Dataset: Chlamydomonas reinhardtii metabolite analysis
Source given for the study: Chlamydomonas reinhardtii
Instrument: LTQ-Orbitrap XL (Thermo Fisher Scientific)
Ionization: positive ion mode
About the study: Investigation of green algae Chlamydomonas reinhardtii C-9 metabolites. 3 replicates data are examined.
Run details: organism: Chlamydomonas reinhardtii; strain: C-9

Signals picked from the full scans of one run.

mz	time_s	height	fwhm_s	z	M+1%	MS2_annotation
821.4057	1096	7.6e5	530	-	-
163.0713	1096	4.0e5	22	1	4
832.3966	1096	2.2e5	343	2	82
316.1502	1106	4.1e5	22	1	15
609.2117	1109	2.2e5	16	1	23
204.0979	1115	2.3e5	22	-	-
364.0651	1121	5.3e5	65	1	11
283.0188	1134	4.9e5	102	-	-
305.0008	1134	3.0e5	96	1	6
439.1420	1140	7.3e5	15	1	15
417.1601	1140	2.0e5	15	1	14
261.0369	1146	4.3e5	80	1	7
392.0341	1148	8.1e5	37	1	11
271.1879	1148	3.6e5	798	-	-
717.1154	1148	3.3e5	25	1	18
243.0264	1148	3.1e5	70	1	7
348.0701	1151	1.4e7	33	1	11
370.0522	1151	2.1e6	33	1	11
695.1334	1151	7.1e5	25	1	22
983.9464	1151	2.8e5	30	2	91
460.0215	1151	2.5e5	37	1	16
349.0680	1154	2.4e5	36	-	-
193.0819	1162	1.8e6	20	1	6
335.0638	1162	8.5e5	25	1	11
190.0822	1162	3.5e5	19	1	4
202.0475	1173	5.1e5	24	1	3
220.0928	1183	4.5e5	21	1	5
324.0590	1199	3.5e5	29	1	10
505.1763	1215	5.8e5	33	-	-
280.0513	1215	2.1e5	33	2	19
527.1581	1232	4.7e6	33	1	21
487.1656	1232	1.4e6	33	1	17
325.1128	1232	9.9e5	33	1	13
1031.3276	1232	9.8e5	17	1	41
522.2028	1232	7.6e5	40	1	20
595.1456	1232	5.4e5	40	1	19
1062.4997	1232	4.3e5	33	2	103
1009.3458	1232	3.6e5	17	1	37
626.2502	1232	2.0e5	33	-	-
247.1036	1238	4.9e5	20	1	8
193.0680	1242	8.9e5	13	2	16
170.0924	1245	7.2e5	40	1	5
385.1287	1245	2.3e5	24	1	15
269.1607	1248	2.6e5	26	1	12
268.1026	1248	2.2e5	17	-	-
324.0590	1255	1.6e6	29	1	10
346.0409	1258	4.0e5	26	1	9
336.1400	1274	5.3e5	19	1	13
1118.7229	1280	2.9e5	186	-	-
806.4226	1280	2.5e5	32	2	73
673.8434	1290	5.5e5	29	2	70
203.1502	1299	9.0e5	29	1	7
558.2016	1299	2.0e5	38	2	50
171.1492	1315	7.2e5	145	-	-
822.4083	1315	3.3e5	517	-	-
161.5973	1318	3.4e5	29	2	12
288.2029	1331	4.4e5	45	1	13
365.1553	1334	2.2e5	19	1	12
174.1349	1334	2.1e5	48	-	-
171.1492	1350	6.7e5	26	-	-
260.1968	1350	3.0e5	48	1	11
537.3010	1360	4.2e5	29	2	50
541.2806	1376	3.3e5	268	-	-
230.0372	1379	4.2e5	19	-	-
175.1441	1382	6.3e5	26	1	6
255.1451	1382	2.7e5	23	1	9
237.0903	1385	1.5e6	19	1	8
646.3174	1392	2.3e5	29	2	72
667.2291	1398	2.9e6	32	1	28
689.2109	1402	3.8e6	32	1	26
684.2557	1402	1.4e6	29	1	26
649.2186	1402	8.0e5	29	1	30
361.0777	1402	4.1e5	32	2	25
1355.4332	1402	4.0e5	23	1	57
1143.5258	1402	3.3e5	32	2	112
487.1656	1402	2.9e5	29	1	23
161.1284	1402	2.8e5	23	-	-
757.1986	1402	2.7e5	32	1	36
353.0915	1402	2.4e5	29	2	23
788.3032	1402	2.2e5	26	1	33
1333.4514	1402	2.1e5	23	1	48
153.5833	1405	3.8e5	25	-	-
306.1593	1405	3.0e5	22	1	11
187.1441	1405	2.1e5	55	-	-
907.2530	1408	2.0e5	16	1	34
241.0310	1411	7.2e6	19	1	7	Cystine, C6H12N2O4S2 [M+H]+
156.0765	1414	2.1e6	15	-	-	C6H9N3O2 [M+H]+
152.9913	1414	7.4e5	16	-	-
188.1211	1414	3.0e5	27	2	15
189.1597	1418	1.3e6	15	1	10
214.0511	1418	1.3e6	9	-	-
447.0675	1418	4.9e5	20	1	14
156.0767	1421	1.5e7	9	1	6	C6H9N3O2 [M+H]+
886.4104	1421	2.3e5	32	2	91
175.1189	1423	3.3e6	9	-	-
274.1873	1423	4.3e5	25	1	10
156.0767	1426	1.4e7	8	1	6	C6H9N3O2 [M+H]+
214.0511	1429	9.2e6	21	2	15
215.0491	1429	8.7e5	19	-	-
449.0769	1429	2.1e5	22	1	11
427.0950	1431	2.9e6	21	1	13
253.1294	1431	2.7e5	21	1	8
307.0831	1434	1.7e6	27	2	23
197.1009	1434	4.6e5	28	1	5
175.1217	1434	3.8e5	16	-	-
613.1592	1434	3.4e5	31	1	21
175.1229	1437	3.1e5	16	-	-
175.1189	1439	2.7e7	21	1	5
176.1222	1439	1.7e6	14	1	2
838.2281	1439	9.1e5	22	1	30
249.0634	1439	4.0e5	41	1	9
176.1160	1439	3.7e5	21	1	5
860.2100	1439	2.4e5	25	1	29
351.5351	1439	2.3e5	33	2	24
664.1162	1442	1.6e7	33	1	23
332.5616	1442	1.2e7	28	2	25
1327.2259	1442	9.5e5	25	1	47
359.5213	1442	7.5e5	30	1	4
664.6179	1442	4.9e5	23	1	8
542.0682	1442	3.5e5	28	1	16
1141.9696	1442	3.1e5	33	2	107
995.6711	1442	2.4e5	20	2	86
691.0755	1442	2.3e5	23	2	45
246.1811	1445	3.9e5	28	1	11
359.0174	1445	2.3e5	33	-	-
686.0983	1448	2.7e6	20	1	21
708.0803	1448	5.6e5	20	1	21
1349.2079	1448	3.7e5	17	1	45
810.2225	1459	1.3e6	19	1	29
832.2039	1459	3.2e5	19	1	29
155.5917	1464	3.9e5	32	2	14
191.0767	1464	2.7e5	25	-	-
260.1716	1467	2.0e5	23	1	11
298.0525	1483	7.1e5	22	1	9
171.1492	1483	7.0e5	126	-	-
275.0706	1492	2.8e5	19	2	21
227.1139	1495	4.6e5	25	1	9
480.7589	1499	2.1e5	28	2	54
158.9640	1499	2.1e5	84	-	-
380.7190	1501	2.7e5	29	2	30
242.5618	1518	5.3e5	22	2	17
846.3086	1527	1.0e6	26	1	37
851.2638	1530	1.8e6	26	1	35
244.1655	1530	2.6e5	33	1	13
829.2819	1534	2.7e6	26	1	34
442.1040	1534	4.2e5	29	2	35
1539.0152	1540	2.0e5	78	-	-
1231.4141	1544	5.7e5	71	1	113
257.1243	1544	3.3e5	23	1	10
1540.0180	1544	3.1e5	62	-	-
1539.2661	1547	3.3e5	68	2	114
1231.8150	1550	1.3e6	71	1	14
1232.0153	1550	1.2e6	68	-	-
1231.6146	1550	1.0e6	68	1	39
1232.2158	1550	8.8e5	65	1	5
1539.5167	1557	4.1e5	71	1	26
1540.2685	1557	2.0e5	62	-	-
246.1560	1566	5.0e5	26	1	9
213.0982	1566	2.9e5	26	1	7
151.0971	1570	2.1e5	26	2	13
270.0559	1573	2.4e5	22	2	20
218.1499	1576	9.2e5	26	1	9
161.0379	1579	3.6e5	9	-	-
243.1087	1579	3.4e5	19	1	10
1119.7263	1586	2.1e5	32	1	34
171.1492	1589	8.0e5	150	-	-
321.0684	1589	6.8e5	19	1	10
152.5844	1589	3.7e5	22	2	13
304.1614	1589	2.6e5	22	1	8
175.1189	1599	5.1e5	25	1	4
232.1404	1602	2.1e5	42	1	7
595.4015	1604	2.7e5	45	2	73
1189.7961	1604	2.5e5	26	1	76
323.2804	1608	3.8e5	51	1	18
262.1396	1614	3.4e5	23	1	8
276.1665	1614	3.4e5	32	1	8
248.1604	1621	2.4e5	26	-	-
342.1393	1627	6.8e5	19	1	11
991.3350	1630	2.6e6	26	1	43
1013.3170	1630	7.3e5	26	1	47
1008.3616	1630	3.9e5	26	1	43
523.1305	1630	3.5e5	26	2	39
204.1342	1630	3.1e5	28	1	10
200.0758	1643	9.1e6	24	2	16
298.0967	1643	6.5e6	24	1	12
201.0738	1643	3.9e5	24	2	15
200.5747	1643	2.2e5	24	2	37
399.1443	1645	4.1e6	24	1	15
507.1325	1648	7.5e5	21	1	19
254.0698	1651	5.1e6	24	2	19
255.0678	1651	4.5e5	24	2	24
1406.5672	1664	4.1e5	22	1	63
152.0924	1667	3.8e5	28	2	12
262.1509	1667	2.0e5	31	1	10
234.1448	1676	2.9e5	22	1	8
267.6294	1705	7.7e5	22	2	24
1153.3880	1708	1.5e6	19	1	47
540.6121	1708	8.6e5	236	3	86
1175.3697	1708	6.5e5	22	1	47
604.1569	1708	3.3e5	19	2	58
